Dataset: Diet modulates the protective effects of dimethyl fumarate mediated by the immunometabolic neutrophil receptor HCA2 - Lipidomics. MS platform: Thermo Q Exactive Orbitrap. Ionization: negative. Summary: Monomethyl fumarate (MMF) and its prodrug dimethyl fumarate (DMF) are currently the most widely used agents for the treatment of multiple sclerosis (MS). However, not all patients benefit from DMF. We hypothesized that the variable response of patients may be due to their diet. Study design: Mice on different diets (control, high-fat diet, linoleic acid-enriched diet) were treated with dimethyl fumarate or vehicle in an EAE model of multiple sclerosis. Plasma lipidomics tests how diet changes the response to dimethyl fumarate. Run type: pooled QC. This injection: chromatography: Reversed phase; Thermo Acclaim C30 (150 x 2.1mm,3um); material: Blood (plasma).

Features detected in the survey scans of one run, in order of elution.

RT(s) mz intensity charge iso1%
900 1334.590 2.2e5 1 34
900 1401.576 2.1e5 1 73
900 1010.639 2.1e5 1 57
900 1119.595 2.0e5 - -
900 1469.561 1.6e5 - -
900 1146.614 1.2e5 - -
900 1255.570 9.7e4 1 89
900 1348.606 6.9e4 - -
900 1323.559 6.8e4 - -
900 1189.585 5.5e4 - -
902 800.618 1.7e5 1 43
902 992.714 1.4e5 - -
902 774.546 1.1e5 - -
902 997.618 9.5e4 - -
902 624.594 9.4e4 - -
902 1282.586 6.6e4 - -
902 1537.550 6.1e4 - -
902 1783.282 5.2e4 - -
905 638.574 4.0e5 1 50
905 928.628 3.2e5 1 54
905 902.611 2.8e5 1 53
905 592.568 2.4e5 1 38
905 1644.337 2.2e5 1 100
905 1780.310 1.9e5 1 106
905 774.602 1.9e5 1 54
905 1848.297 1.7e5 - -
905 1712.325 1.6e5 1 128
905 970.599 1.6e5 1 55
905 1280.829 1.5e5 - -
905 1093.578 1.3e5 1 67
905 1985.269 1.2e5 1 44
905 1916.282 9.9e4 1 125
905 1027.593 7.2e4 - -
905 2052.252 6.6e4 - -
908 977.590 2.4e5 1 62
908 1618.321 1.8e5 1 114
908 821.632 1.8e5 1 54
908 822.565 1.8e5 - -
908 1686.309 1.7e5 1 101
908 1045.577 1.7e5 1 57
908 889.621 1.6e5 1 39
908 1113.564 1.5e5 1 51
908 863.687 1.4e5 1 49
908 769.623 1.4e5 - -
908 1754.295 1.3e5 1 121
908 1822.281 1.2e5 1 114
908 1120.598 1.2e5 - -
908 1049.640 1.2e5 - -
908 981.655 1.2e5 1 53
908 1181.552 1.2e5 - -
908 999.572 1.1e5 - -
908 681.618 1.1e5 - -
908 864.613 1.0e5 - -
908 1067.561 8.1e4 - -
908 1229.552 7.9e4 - -
908 991.605 7.8e4 - -
908 1249.538 7.4e4 - -
908 931.585 7.0e4 - -
908 1106.572 6.9e4 - -
908 1317.527 5.9e4 - -
908 726.627 5.9e4 - -
908 1350.573 4.8e4 - -
908 2120.240 4.3e4 - -
910 1171.598 5.6e5 1 55
910 830.674 4.9e5 - -
910 916.568 4.0e5 1 52
910 876.681 3.3e5 1 46
910 984.555 2.7e5 1 56
910 1307.571 2.6e5 1 60
910 1052.543 2.2e5 1 41
910 1375.560 1.7e5 1 73
910 913.668 1.4e5 1 62
910 1117.627 1.4e5 1 47
910 1443.549 1.3e5 1 78
910 1120.530 1.2e5 - -
910 1958.257 1.2e5 1 75
910 944.670 1.1e5 - -
910 1891.273 1.1e5 - -
910 1188.586 1.0e5 - -
910 1324.560 9.7e4 - -
910 1185.615 9.4e4 - -
910 1567.254 9.3e4 - -
910 1188.517 9.0e4 - -
910 2026.245 7.4e4 - -
910 1254.603 7.4e4 - -
910 1389.574 6.8e4 1 59
910 875.687 6.6e4 - -
910 1433.518 6.5e4 - -
910 1297.542 6.4e4 - -
910 1365.529 6.2e4 - -
910 1162.571 6.0e4 1 58
910 1097.594 5.9e4 - -
910 1457.562 5.9e4 - -
910 1586.952 4.9e4 - -
910 1579.521 4.5e4 - -
910 1263.552 3.2e4 - -
913 1239.584 4.1e5 1 53
913 680.620 1.3e5 - -
913 1511.536 1.0e5 1 54
913 980.622 8.1e4 - -
